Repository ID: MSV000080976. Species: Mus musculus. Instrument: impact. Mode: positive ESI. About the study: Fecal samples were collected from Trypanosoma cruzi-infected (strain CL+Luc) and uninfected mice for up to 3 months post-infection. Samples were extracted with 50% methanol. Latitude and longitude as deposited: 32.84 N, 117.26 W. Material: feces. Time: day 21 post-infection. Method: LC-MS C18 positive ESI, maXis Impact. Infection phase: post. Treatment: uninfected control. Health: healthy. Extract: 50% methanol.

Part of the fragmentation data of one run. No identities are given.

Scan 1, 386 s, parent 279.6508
large [above 15% of base peak]: 184.077, 104.112, 216.982, 125.005, 136.936, 198.971, 180.962, 154.947, 112.996, 131.007, 228.981, 162.951, 149.016. small [below 15%]: 172.957, 86.102, 190.967, 210.971, 139.036, 118.926, 95.092, 240.101, 192.963.

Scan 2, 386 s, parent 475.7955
large [above 15% of base peak]: 184.078, 431.248, 449.260, 337.207, 280.151, 337.277, 104.112, 240.104, 447.244, 306.281, 450.267, 467.270, 413.237, 289.156, 149.102, 473.203, 429.232. small [below 15%]: 109.107, 338.212, 271.146, 125.006, 165.096.

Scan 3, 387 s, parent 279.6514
large [above 15% of base peak]: 184.078, 104.112, 125.004, 198.972, 154.947, 180.961, 136.936, 112.997, 216.982, 86.102, 172.958, 131.007, 228.981. small [below 15%]: 162.951, 149.017, 190.968, 163.020, 118.926, 210.974, 95.090, 192.962, 240.102.

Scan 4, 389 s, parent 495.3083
large [above 15% of base peak]: 495.306, 184.077, 222.132, 188.148, 367.216, 335.213. small [below 15%]: 493.300, 223.134, 130.071, 336.218, 104.111, 175.151, 412.256, 165.093, 95.090, 337.207, 284.246, 385.229, 333.243, 189.171, 327.193, 120.086.

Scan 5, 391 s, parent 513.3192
large [above 15% of base peak]: 513.320, 511.307. small [below 15%]: 338.281, 146.987, 131.074, 493.300, 511.243, 109.106, 337.272, 95.091, 339.283, 184.077, 313.281, 133.106, 447.250, 510.289, 89.063, 135.118, 117.097, 442.203, 493.340.

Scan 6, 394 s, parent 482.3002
large [above 15% of base peak]: 308.298, 482.299, 446.288, 309.300, 446.792. small [below 15%]: 149.102, 479.277, 131.075, 307.285, 463.281, 397.273, 480.276, 184.079, 315.243, 135.123, 201.098, 151.082, 447.296, 464.296, 109.107, 194.112, 259.142.

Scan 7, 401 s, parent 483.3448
large [above 15% of base peak]: 483.345, 481.330. small [below 15%]: 308.299, 309.303, 241.159, 446.286, 149.099, 313.277, 463.280, 331.228, 106.072, 397.269, 335.196, 161.136, 232.150, 311.193, 333.244, 398.273, 269.195, 125.099, 446.784.

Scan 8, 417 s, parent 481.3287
large [above 15% of base peak]: 481.331. small [below 15%]: 165.096, 317.248, 187.042, 224.097, 318.254, 184.075, 308.298, 479.318, 205.125, 104.114, 149.100, 177.095, 231.141, 180.074, 236.078, 355.210, 166.097, 125.007, 313.281, 203.110, 95.092.

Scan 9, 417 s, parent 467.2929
large [above 15% of base peak]: 467.295, 465.303, 427.287, 149.101. small [below 15%]: 292.303, 189.133, 155.016, 428.291, 149.136, 315.235, 431.782, 438.292, 107.092, 133.106, 464.371.

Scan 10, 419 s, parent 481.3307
large [above 15% of base peak]: 481.330, 165.095. small [below 15%]: 308.298, 317.247, 184.079, 187.042, 479.279, 181.031, 104.113, 205.126, 149.099, 337.204, 236.076, 425.346, 479.322, 95.091, 231.140, 318.252, 125.005, 355.219, 107.091, 315.233.

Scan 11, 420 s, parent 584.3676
large [above 15% of base peak]: 584.366, 548.356, 548.859. small [below 15%]: 131.076, 549.359, 201.101, 230.121, 259.143, 369.349, 103.081, 189.114, 141.019, 107.091, 133.089, 581.395, 549.859, 121.108, 299.138, 519.344, 581.452, 385.217, 582.363.

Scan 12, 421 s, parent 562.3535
large [above 15% of base peak]: 562.354, 526.344, 526.846. small [below 15%]: 131.075, 527.342, 230.121, 259.140, 527.845, 135.122, 187.156, 559.365, 201.098, 367.340, 103.080, 147.122, 371.246, 109.107, 132.079, 193.120, 194.110, 163.152, 157.103.

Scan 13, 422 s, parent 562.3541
large [above 15% of base peak]: 562.354, 526.343. small [below 15%]: 526.838, 131.075, 201.102, 527.341, 367.338, 117.096, 559.323, 385.351, 429.300, 95.091, 103.082, 175.134, 533.344, 103.046, 527.846, 560.367, 147.121, 189.164, 230.120, 223.134.

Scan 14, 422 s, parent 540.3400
large [above 15% of base peak]: 540.340, 504.329. small [below 15%]: 504.831, 131.076, 505.335, 117.095, 201.102, 505.838, 418.077, 252.151, 259.142, 385.230, 497.364, 242.287, 524.102, 103.045, 103.082, 403.229, 133.094.

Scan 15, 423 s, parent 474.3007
large [above 15% of base peak]: 474.301, 438.292, 438.795, 165.096. small [below 15%]: 439.293, 201.012, 230.122, 259.146, 109.105, 201.101, 139.028, 161.137, 179.076, 123.120, 231.143, 203.113, 135.122, 133.105, 147.121, 223.133, 430.303, 269.159.

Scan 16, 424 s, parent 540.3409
large [above 15% of base peak]: 540.341. small [below 15%]: 504.328, 504.831, 117.096, 131.076, 259.144, 505.338, 175.138, 511.850, 497.365, 103.043, 230.121, 511.339, 385.225, 201.098, 115.081, 184.078, 538.344, 139.116.

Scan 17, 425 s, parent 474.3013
large [above 15% of base peak]: 474.301, 438.291, 438.791. small [below 15%]: 165.096, 131.075, 201.101, 230.120, 439.296, 149.102, 135.120, 259.139, 223.133, 447.295, 133.107, 246.030, 472.298, 121.107, 161.138, 81.077, 389.252, 199.151, 147.122.

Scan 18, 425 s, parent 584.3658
large [above 15% of base peak]: 584.366. small [below 15%]: 548.359, 548.853, 175.137, 131.076, 555.367, 548.311, 523.336, 556.373, 157.133, 145.107, 277.216.

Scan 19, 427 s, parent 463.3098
large [above 15% of base peak]: 151.080, 131.075. small [below 15%]: 165.095, 191.112, 152.086, 461.277, 173.137, 451.273, 149.139, 149.101, 177.097, 79.060, 447.291, 434.264, 315.237, 135.121, 159.117, 415.259, 189.121, 403.235.

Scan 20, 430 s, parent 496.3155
large [above 15% of base peak]: 496.315. small [below 15%]: 184.077, 467.320, 460.304, 389.215, 449.255, 135.121, 331.178, 155.016, 431.251, 460.809, 494.300, 333.246, 447.256, 435.254, 493.293, 331.212, 159.123, 345.248, 467.819.

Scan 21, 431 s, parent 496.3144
large [above 15% of base peak]: 496.313. small [below 15%]: 184.078, 467.316, 389.216, 155.016, 467.814, 493.301, 95.092, 333.237, 121.107, 494.308, 460.312, 117.061, 335.187, 355.190, 429.261, 441.306.

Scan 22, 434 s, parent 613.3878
large [above 15% of base peak]: 613.388, 577.379. small [below 15%]: 131.076, 577.879, 578.381, 175.141, 327.178, 189.117, 201.101, 103.081, 117.096, 151.081, 611.374, 132.079, 279.243, 611.429, 611.333, 465.314, 242.149, 467.322, 121.107, 385.233.

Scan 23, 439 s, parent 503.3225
large [above 15% of base peak]: 503.322, 467.311, 467.814. small [below 15%]: 468.314, 131.075, 501.361, 500.376, 461.274, 500.350, 313.204, 230.120, 103.083, 389.255, 194.107, 468.819, 201.102, 259.141, 477.322, 157.105, 345.189, 447.294, 331.209.

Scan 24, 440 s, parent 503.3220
large [above 15% of base peak]: 503.322, 467.311, 467.811. small [below 15%]: 131.075, 468.315, 501.350, 201.099, 500.375, 501.307, 159.121, 468.814, 230.117, 194.108, 273.174, 181.087, 438.286, 122.032, 461.259, 175.131, 288.165.

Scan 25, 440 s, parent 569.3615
large [above 15% of base peak]: 569.360. small [below 15%]: 533.347, 117.097, 540.357, 165.095, 533.855, 540.857, 131.076, 419.226, 142.943, 443.341, 535.308, 477.270, 313.200, 175.140, 361.188, 186.131, 103.046, 567.336, 107.092, 87.048, 303.143.

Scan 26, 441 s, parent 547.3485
large [above 15% of base peak]: 547.348. small [below 15%]: 184.077, 487.283, 511.336, 523.332, 104.112, 511.840, 375.201, 505.322, 117.097, 518.848, 175.135, 488.280, 433.250, 491.276, 545.358, 317.160, 131.076, 103.045, 512.338, 519.330, 99.086.

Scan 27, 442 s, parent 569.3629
large [above 15% of base peak]: 569.361. small [below 15%]: 533.345, 165.095, 540.369, 535.309, 477.269, 389.257, 533.854, 371.239, 117.097, 142.944, 534.349, 419.222, 567.358, 175.137, 277.222, 303.145, 391.228, 541.364, 566.340.

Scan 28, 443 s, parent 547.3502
large [above 15% of base peak]: 547.348, 184.078. small [below 15%]: 487.285, 523.335, 511.329, 104.110, 511.833, 375.206, 505.320, 518.352, 433.240, 545.349, 86.103, 317.162, 519.339, 488.280, 175.142, 532.377, 313.204, 236.073, 117.097, 491.289.

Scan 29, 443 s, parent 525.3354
large [above 15% of base peak]: 525.334, 184.078. small [below 15%]: 104.113, 496.333, 125.006, 489.327, 341.306, 175.136, 185.081, 506.360, 496.835, 86.104, 166.067, 131.076, 105.114, 142.944, 117.095, 447.261, 331.171, 489.831, 429.284, 87.052.

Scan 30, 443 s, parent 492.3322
large [above 15% of base peak]: 131.075, 205.125, 403.223, 165.096, 371.222, 192.051.

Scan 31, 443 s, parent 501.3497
large [above 15% of base peak]: 501.357, 467.312, 499.374. small [below 15%]: 467.812, 499.336, 131.076, 498.329, 468.311, 498.369, 385.219, 175.142, 457.273, 230.125, 145.106, 117.096.

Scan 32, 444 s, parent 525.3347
large [above 15% of base peak]: 525.334, 184.078. small [below 15%]: 104.113, 496.331, 496.837, 505.299, 506.360, 447.260, 258.115, 341.310, 489.321, 331.178, 125.003, 185.080, 117.099, 489.826, 389.250, 131.074, 490.340, 497.339, 342.308, 331.212.

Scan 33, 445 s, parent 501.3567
large [above 15% of base peak]: 501.357. small [below 15%]: 499.377, 467.312, 467.811, 499.333, 230.119, 468.309, 498.360, 201.102, 461.260, 131.075, 151.118.

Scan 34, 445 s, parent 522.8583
large [above 15% of base peak]: 184.078, 104.113. small [below 15%]: 496.336, 117.095, 496.835, 447.266, 86.104, 341.309, 489.324, 175.137, 313.199, 389.223, 258.113, 185.082, 131.075, 331.171, 291.228, 521.311, 505.298, 520.325, 521.357, 497.347.

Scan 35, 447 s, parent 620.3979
large [above 15% of base peak]: 620.396, 584.388, 584.893, 131.075. small [below 15%]: 585.388, 103.080, 117.096, 353.200, 617.444, 175.138, 617.373, 617.406, 259.143, 585.895, 189.115, 540.010, 371.217, 109.109, 618.404, 165.097, 115.079, 288.168.

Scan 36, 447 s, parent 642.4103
large [above 15% of base peak]: 642.409, 469.368, 165.095, 606.401. small [below 15%]: 606.903, 470.369, 131.075, 607.399, 117.097, 103.078, 199.026, 279.237, 166.100, 607.900, 175.141, 177.118, 627.391, 109.108, 369.166, 201.098, 639.354, 429.372.

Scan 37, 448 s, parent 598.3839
large [above 15% of base peak]: 598.383, 562.372, 562.875, 131.075. small [below 15%]: 563.377, 103.081, 279.237, 115.081, 175.139, 569.383, 99.086, 563.875, 117.101, 135.122, 261.226, 109.107, 201.100, 133.105, 147.118, 462.271, 259.141, 132.079.

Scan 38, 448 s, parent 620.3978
large [above 15% of base peak]: 620.396, 584.383. small [below 15%]: 584.887, 131.075, 371.214, 103.080, 585.386, 117.095, 618.397, 617.411, 353.208, 233.176, 230.125, 103.044, 618.872, 259.144, 354.205, 195.006, 591.393, 585.294, 81.040, 307.236.

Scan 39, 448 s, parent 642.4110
large [above 15% of base peak]: 642.409, 469.369. small [below 15%]: 165.096, 606.398, 606.897, 131.074, 470.369, 117.097, 175.141, 639.405, 613.408, 166.098, 613.904, 607.404, 639.359, 279.236, 233.184, 259.139, 505.302, 313.204, 199.027, 141.024.

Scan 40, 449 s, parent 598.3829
large [above 15% of base peak]: 598.383. small [below 15%]: 562.374, 562.875, 131.076, 117.096, 563.376, 175.140, 103.045, 569.380, 419.226, 201.102, 89.065, 569.882, 157.125, 462.267, 403.232, 361.188, 327.182, 103.078, 337.259, 389.257.

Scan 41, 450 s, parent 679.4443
large [above 15% of base peak]: 679.446. small [below 15%]: 117.097, 677.419, 676.425, 677.464, 279.235, 175.136, 280.237, 233.179, 675.928, 186.127, 87.050, 133.091, 639.394, 581.361, 677.938, 371.236, 408.232, 349.186, 331.210, 313.202, 407.229.

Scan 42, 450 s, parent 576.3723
large [above 15% of base peak]: 576.370, 540.361. small [below 15%]: 131.074, 540.863, 541.363, 117.097, 547.866, 233.181, 541.865, 103.081, 573.347, 175.136, 189.116, 357.255, 574.369, 433.240, 255.157, 230.118, 99.087.

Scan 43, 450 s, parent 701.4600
large [above 15% of base peak]: 701.457. small [below 15%]: 698.529, 694.915, 117.096, 612.417, 233.179, 175.137, 99.085, 451.246, 612.917, 695.427, 683.427, 509.294, 496.225, 177.118, 89.065, 306.291, 699.443, 133.092, 613.428, 87.050, 697.928.

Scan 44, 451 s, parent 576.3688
large [above 15% of base peak]: 576.370. small [below 15%]: 540.357, 540.857, 131.077, 117.096, 541.360, 547.365, 433.242, 175.139, 157.127, 573.352, 103.081, 103.046, 259.140, 147.119, 547.872, 135.120, 291.225.

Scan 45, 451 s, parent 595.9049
large [above 15% of base peak]: 562.372, 175.138, 117.096, 562.876, 569.376, 303.148, 131.076, 569.881, 361.189, 593.354, 592.395, 477.271, 103.046, 233.178, 535.309, 157.129, 570.382, 115.078, 457.330, 389.262, 594.359, 313.199.

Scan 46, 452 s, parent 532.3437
large [above 15% of base peak]: 532.343, 496.332, 496.837. small [below 15%]: 497.336, 131.075, 403.231, 230.123, 117.096, 447.301, 103.082, 497.834, 175.138, 223.128, 313.208, 371.245, 529.335, 331.215, 385.224, 389.203.

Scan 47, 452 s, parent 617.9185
large [above 15% of base peak]: 614.409, 591.391, 117.096, 175.137, 584.389, 614.910, 616.340, 389.258, 103.045, 615.396, 584.880, 405.213, 157.125, 131.076, 233.180, 579.343, 87.052, 521.288, 115.082, 157.107, 591.886, 103.082.

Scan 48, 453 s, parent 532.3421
large [above 15% of base peak]: 532.343, 496.332, 496.834. small [below 15%]: 497.332, 131.076, 497.838, 230.125, 505.344, 461.280, 201.098, 181.088, 501.304, 447.294, 385.224, 497.287, 529.392, 389.247, 194.111, 403.238, 529.348, 117.094, 259.142.

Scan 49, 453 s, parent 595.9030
large [above 15% of base peak]: 117.096, 569.375, 562.369, 175.137, 419.225, 535.307, 593.338, 361.184, 131.076, 592.897, 569.876, 594.371, 303.141, 477.266, 233.179, 593.400, 562.873, 103.043, 592.390, 205.109, 81.040, 87.050.

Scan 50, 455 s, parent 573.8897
large [above 15% of base peak]: 117.097, 547.368, 547.873, 433.241, 540.364, 175.137, 491.282, 540.854, 131.074, 375.202, 549.328, 103.045, 99.086, 505.317, 571.335, 540.327, 447.290, 233.179, 253.220, 87.052, 157.109, 133.091.

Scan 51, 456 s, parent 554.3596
large [above 15% of base peak]: 554.356. small [below 15%]: 175.137, 525.352, 525.856, 117.096, 518.850, 518.343, 551.337, 519.356, 389.248, 131.075, 331.180, 233.178, 117.060, 87.050, 109.106, 389.214.

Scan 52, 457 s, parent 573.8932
large [above 15% of base peak]: 547.368, 540.353, 571.394, 175.139, 375.209, 540.857, 117.096, 491.281, 89.063, 133.090, 570.391, 317.158, 103.046, 177.118, 549.333, 157.128, 433.233, 371.231, 299.148, 363.950.

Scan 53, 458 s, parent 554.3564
large [above 15% of base peak]: 554.356. small [below 15%]: 525.349, 117.096, 525.848, 447.261, 117.058, 518.854, 175.134, 518.344, 233.178, 526.350, 331.177, 157.109, 505.301, 389.217, 371.246, 313.277, 137.113, 545.355.

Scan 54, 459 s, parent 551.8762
large [above 15% of base peak]: 525.350, 525.857, 313.200, 518.344, 389.222, 184.078, 447.265, 255.154, 505.299, 331.175, 131.074, 548.366, 390.222, 175.140, 117.058, 117.096, 233.179, 503.329.

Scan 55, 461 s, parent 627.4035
large [above 15% of base peak]: 627.402. small [below 15%]: 591.892, 591.390, 131.076, 117.097, 592.400, 175.137, 598.403, 625.412, 317.177, 371.240, 233.177, 87.051, 230.118, 103.080, 349.198.

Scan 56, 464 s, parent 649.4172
large [above 15% of base peak]: 649.417. small [below 15%]: 117.095, 620.410, 175.138, 613.407, 347.176, 405.211, 233.179, 647.418, 620.915, 637.374, 646.469, 579.330, 186.128, 313.201, 471.388, 463.256, 613.910, 99.086, 521.292, 621.426, 157.111.

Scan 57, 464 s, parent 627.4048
large [above 15% of base peak]: 627.403. small [below 15%]: 117.097, 477.273, 598.398, 175.136, 103.045, 419.228, 598.912, 535.313, 593.357, 233.181, 591.894, 591.394, 157.110, 361.184, 313.198, 81.037, 625.408, 447.296, 87.051, 99.086, 331.216.

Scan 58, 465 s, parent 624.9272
large [above 15% of base peak]: 622.033, 117.096, 175.138, 598.403, 477.273, 598.905, 623.032, 233.178, 591.393, 593.349, 535.308, 103.043, 621.417, 419.229, 313.202, 621.916, 623.355, 361.187, 205.110, 389.254. small [below 15%]: 87.051, 599.415.

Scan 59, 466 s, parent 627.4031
large [above 15% of base peak]: 627.404. small [below 15%]: 117.097, 175.137, 598.402, 361.188, 103.044, 535.312, 591.393, 233.181, 419.230, 593.353, 477.269, 389.253, 115.079, 303.149, 331.209, 99.086, 313.202, 81.037, 447.298, 371.240, 176.142.

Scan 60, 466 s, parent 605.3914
large [above 15% of base peak]: 605.391. small [below 15%]: 165.096, 175.137, 117.097, 433.239, 576.386, 491.285, 576.888, 603.416, 569.382, 389.254, 569.883, 570.388, 233.179, 103.044, 313.201, 317.164, 375.202, 447.295, 99.086, 161.086, 602.386.

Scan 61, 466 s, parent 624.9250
large [above 15% of base peak]: 622.032, 117.096, 621.414, 175.137, 598.400, 103.044, 233.179, 477.267, 361.186, 419.230, 598.899, 593.351, 205.109, 621.920, 535.308, 540.008, 389.253, 591.396. small [below 15%]: 115.084, 622.428, 536.304, 99.085.

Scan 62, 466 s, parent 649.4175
large [above 15% of base peak]: 649.417. small [below 15%]: 117.096, 471.387, 647.422, 646.476, 175.138, 620.919, 472.383, 405.211, 233.179, 621.430, 613.375, 521.297, 613.911, 613.884, 616.393, 131.075, 165.093, 579.343, 620.408, 157.108, 347.178.

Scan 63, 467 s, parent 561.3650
large [above 15% of base peak]: 561.365, 525.353, 525.856. small [below 15%]: 526.354, 131.074, 526.859, 558.037, 558.355, 175.137, 558.694, 519.308, 117.096, 525.795, 559.382, 103.082, 447.301, 403.235, 230.119, 346.202, 219.163, 461.281, 505.338.
